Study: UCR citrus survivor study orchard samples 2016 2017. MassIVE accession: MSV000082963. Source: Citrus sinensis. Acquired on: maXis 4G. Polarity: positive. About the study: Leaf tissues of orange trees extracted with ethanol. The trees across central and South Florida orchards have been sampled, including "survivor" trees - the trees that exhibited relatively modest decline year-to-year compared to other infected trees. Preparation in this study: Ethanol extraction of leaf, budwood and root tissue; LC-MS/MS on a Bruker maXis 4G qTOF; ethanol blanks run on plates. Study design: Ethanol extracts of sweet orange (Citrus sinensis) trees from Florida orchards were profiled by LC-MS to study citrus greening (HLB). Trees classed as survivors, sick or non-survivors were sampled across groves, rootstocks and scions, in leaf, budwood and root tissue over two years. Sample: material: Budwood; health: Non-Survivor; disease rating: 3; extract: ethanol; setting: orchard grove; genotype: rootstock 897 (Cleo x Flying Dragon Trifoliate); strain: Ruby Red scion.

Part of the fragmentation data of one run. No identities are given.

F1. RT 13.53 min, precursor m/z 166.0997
[84.054:10] [109.075:8] [124.083:24] [125.083:10] [148.087:12] [166.097:100]

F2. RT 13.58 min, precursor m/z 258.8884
[90.976:100] [119.072:6] [153.066:7] [160.097:8] [202.038:8] [205.081:7] [217.114:7] [226.061:8] [229.049:9] [257.135:15]

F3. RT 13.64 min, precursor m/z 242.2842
[90.977:19] [93.048:10] [133.979:11] [156.071:8] [161.095:9] [175.963:12] [184.057:9] [196.073:8] [196.967:9] [242.287:100]

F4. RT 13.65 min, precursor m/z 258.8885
[80.948:13] [90.976:100] [129.987:8] [190.909:9] [190.958:10] [227.072:10] [227.125:9] [229.051:15] [242.839:7] [257.116:8]

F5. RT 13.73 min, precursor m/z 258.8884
[90.975:100] [107.020:9] [160.088:8] [190.973:12] [216.076:9] [217.043:17] [220.867:10] [228.066:9] [243.104:9] [244.062:10]

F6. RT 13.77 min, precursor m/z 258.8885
[90.975:100] [131.069:8] [159.074:7] [159.091:10] [162.032:10] [171.078:11] [188.116:9] [190.901:18] [218.102:7] [242.085:12]

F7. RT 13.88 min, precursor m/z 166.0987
[80.948:11] [83.059:8] [107.963:7] [122.074:11] [124.084:42] [125.071:14] [148.089:13] [150.074:9] [166.097:100]

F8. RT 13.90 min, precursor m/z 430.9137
[80.947:18] [156.975:13] [158.964:54] [226.949:100] [231.100:12] [264.845:12] [294.937:14] [361.205:10] [362.926:14] [429.259:11]

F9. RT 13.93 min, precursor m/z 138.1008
[111.068:15] [126.963:9] [134.985:10] [138.103:100]

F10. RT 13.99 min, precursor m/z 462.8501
[90.976:58] [158.964:32] [188.999:10] [226.950:100] [284.816:10] [292.999:9] [293.102:11] [294.939:16] [326.867:9] [327.285:11]

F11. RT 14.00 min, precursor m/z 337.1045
[80.943:7] [90.977:7] [103.076:11] [184.886:9] [188.906:7] [229.112:6] [266.987:13] [269.001:12] [296.850:6] [337.105:100]

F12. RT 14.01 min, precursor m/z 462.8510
[80.947:13] [90.976:44] [158.965:46] [159.970:10] [172.850:9] [172.984:11] [226.952:100] [262.866:10] [294.943:8] [352.802:10]

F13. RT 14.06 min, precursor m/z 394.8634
[90.974:20] [120.997:10] [158.964:23] [174.968:6] [226.951:100] [258.978:8] [305.919:5] [322.017:6] [337.211:8] [393.212:11]

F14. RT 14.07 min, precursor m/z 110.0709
[81.045:5] [97.007:8] [100.948:9] [105.996:10] [110.069:100]

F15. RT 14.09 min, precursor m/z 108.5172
[80.936:100]

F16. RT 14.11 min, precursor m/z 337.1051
[80.946:5] [185.037:11] [200.862:7] [221.106:5] [254.984:7] [263.076:7] [277.032:7] [296.244:14] [317.132:6] [337.102:100]

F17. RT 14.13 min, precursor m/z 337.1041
[107.965:8] [184.885:9] [186.075:10] [204.999:11] [206.875:11] [226.948:14] [266.982:8] [270.144:10] [335.203:10] [337.100:100]

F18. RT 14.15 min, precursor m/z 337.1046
[107.970:7] [132.986:7] [158.966:9] [179.093:13] [190.020:11] [190.871:7] [269.011:14] [320.128:8] [320.246:9] [337.104:100]

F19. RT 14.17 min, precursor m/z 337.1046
[82.944:8] [100.108:7] [111.115:7] [129.986:8] [132.990:11] [175.120:7] [198.975:7] [299.120:7] [334.967:7] [337.104:100]

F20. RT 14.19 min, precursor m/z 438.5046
[138.128:4] [145.086:3] [158.961:4] [216.919:5] [230.983:3] [244.845:4] [301.894:3] [333.096:3] [369.202:4] [438.506:100]

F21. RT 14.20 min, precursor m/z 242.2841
[90.977:17] [107.967:15] [120.053:8] [132.043:7] [133.975:6] [138.096:6] [141.107:7] [175.958:14] [184.889:6] [242.287:100]

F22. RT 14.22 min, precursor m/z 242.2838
[90.976:6] [107.967:10] [113.137:10] [173.084:7] [174.936:13] [174.997:7] [175.034:9] [182.199:7] [185.888:6] [242.286:100]

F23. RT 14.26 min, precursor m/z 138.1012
[79.056:5] [80.946:9] [138.100:100]

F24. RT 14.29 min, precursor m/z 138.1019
[80.049:3] [120.063:7] [123.069:5] [138.104:100]

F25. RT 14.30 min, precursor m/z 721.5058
[216.921:6] [318.840:3] [551.324:3] [607.391:3] [663.460:7] [664.455:4] [685.434:100] [686.443:17] [703.446:3] [721.506:38]

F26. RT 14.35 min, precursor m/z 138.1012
[80.940:5] [138.103:100]

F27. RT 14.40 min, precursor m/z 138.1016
[96.072:7] [138.101:100]

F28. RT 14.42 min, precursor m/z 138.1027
[137.074:6] [137.105:26] [138.068:5] [138.102:100] [138.140:3]

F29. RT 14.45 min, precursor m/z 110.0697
[97.011:9] [99.513:19] [108.516:29] [110.070:100]

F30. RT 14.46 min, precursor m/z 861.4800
[216.922:4] [226.949:6] [270.982:7] [301.213:5] [329.028:6] [362.922:3] [583.250:8] [605.231:13] [606.240:4] [861.476:100]

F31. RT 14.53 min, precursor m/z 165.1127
[83.061:15] [107.060:5] [119.100:8] [123.092:16] [124.086:24] [125.082:43] [135.080:6] [147.087:8] [148.083:5] [165.115:100]

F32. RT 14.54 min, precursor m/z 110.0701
[87.004:3] [88.003:5] [97.008:3] [106.010:8] [110.071:100]

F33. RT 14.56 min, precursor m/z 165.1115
[83.064:31] [107.055:29] [109.073:30] [118.944:31] [118.966:28] [124.087:100] [125.069:43] [135.971:35] [148.091:54] [149.081:49]

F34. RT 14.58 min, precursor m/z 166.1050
[82.062:18] [83.058:18] [109.075:16] [123.088:25] [124.084:61] [125.079:100] [125.120:17] [137.105:15] [148.086:80] [149.085:33]

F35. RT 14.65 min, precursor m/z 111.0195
[78.998:7] [88.004:24] [89.002:5] [97.009:100] [98.006:8] [100.011:7] [106.014:25] [107.012:8] [109.018:12] [111.019:12]

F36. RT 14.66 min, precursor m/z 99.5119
[78.999:5] [88.004:50] [89.001:8] [91.016:3] [92.948:4] [97.010:100] [98.006:18]

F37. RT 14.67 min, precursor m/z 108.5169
[87.004:35] [88.003:9] [89.933:4] [96.009:27] [97.009:5] [97.986:3] [98.013:100] [100.013:6] [105.014:9] [106.017:9]

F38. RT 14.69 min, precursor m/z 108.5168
[77.998:13] [87.004:57] [95.030:15] [96.009:33] [97.010:9] [98.013:100] [99.011:9] [100.011:11] [106.956:7] [107.016:12]

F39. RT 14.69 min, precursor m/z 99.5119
[74.936:4] [77.998:5] [78.999:5] [87.004:8] [88.004:53] [89.005:8] [89.057:4] [96.009:8] [97.009:100] [98.007:5]

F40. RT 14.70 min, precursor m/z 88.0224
[86.007:47] [86.504:100]

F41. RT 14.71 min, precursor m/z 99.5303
[78.999:17] [83.997:5] [87.003:72] [88.003:44] [88.022:24] [90.946:9] [96.009:60] [97.009:100] [97.028:30] [98.005:16]

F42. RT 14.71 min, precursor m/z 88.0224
[74.937:42] [77.997:100] [85.988:61]

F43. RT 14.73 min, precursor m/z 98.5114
[77.999:5] [79.018:4] [80.020:6] [87.004:100] [88.004:4] [89.003:4] [90.947:6] [92.946:7] [96.009:66] [97.008:29]

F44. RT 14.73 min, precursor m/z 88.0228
[77.000:37] [77.999:100] [86.007:87]

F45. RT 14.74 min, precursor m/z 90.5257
[78.058:2] [79.000:5] [79.016:8] [87.003:100] [87.067:4] [88.007:14] [88.022:67]

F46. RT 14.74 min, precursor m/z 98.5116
[78.997:2] [79.965:3] [87.004:100] [88.005:9] [88.023:3] [89.005:2] [90.947:6] [95.006:4] [96.009:72] [97.009:8]

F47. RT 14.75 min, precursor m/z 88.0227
[77.994:18] [85.007:100] [86.005:80]

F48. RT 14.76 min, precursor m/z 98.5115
[77.998:5] [87.003:100] [88.022:5] [90.949:2] [95.012:8] [96.009:79] [97.007:3]

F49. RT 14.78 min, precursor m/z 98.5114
[77.998:14] [82.998:2] [86.005:4] [86.918:2] [87.004:99] [90.947:5] [96.009:100] [97.010:5]

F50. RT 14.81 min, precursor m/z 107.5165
[86.005:78] [95.011:100] [96.879:9] [98.011:15] [104.018:17]

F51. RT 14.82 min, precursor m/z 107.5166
[77.998:11] [86.006:100] [87.002:22] [88.022:15] [88.956:10] [95.010:47] [96.010:36] [97.898:11] [97.953:9] [98.011:16]

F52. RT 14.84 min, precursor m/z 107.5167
[78.995:10] [86.005:17] [87.001:19] [94.985:16] [95.010:100] [96.010:84] [97.005:12] [97.024:20] [99.943:15] [102.023:23]

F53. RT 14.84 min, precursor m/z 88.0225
[76.872:11] [77.993:15] [79.019:13] [86.005:100]

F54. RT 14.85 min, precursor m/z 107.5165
[77.002:11] [86.005:92] [88.948:15] [89.947:20] [95.010:100] [96.010:49] [97.010:20] [98.004:14] [104.016:36] [105.013:18]

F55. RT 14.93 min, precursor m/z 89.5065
[77.998:3] [86.006:3] [87.004:100]

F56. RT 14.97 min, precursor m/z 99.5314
[86.007:11] [87.004:100] [90.947:9] [95.010:6] [96.009:62] [97.010:5]

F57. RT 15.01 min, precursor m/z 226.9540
[90.947:44] [91.053:20] [115.053:22] [146.957:27] [156.975:17] [163.939:100] [181.950:64] [184.957:18] [186.954:53] [204.961:16]

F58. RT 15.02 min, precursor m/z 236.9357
[168.928:16] [169.928:14] [183.910:12] [186.936:29] [187.941:15] [203.941:14] [204.944:13] [211.929:14] [213.920:100] [231.933:37]
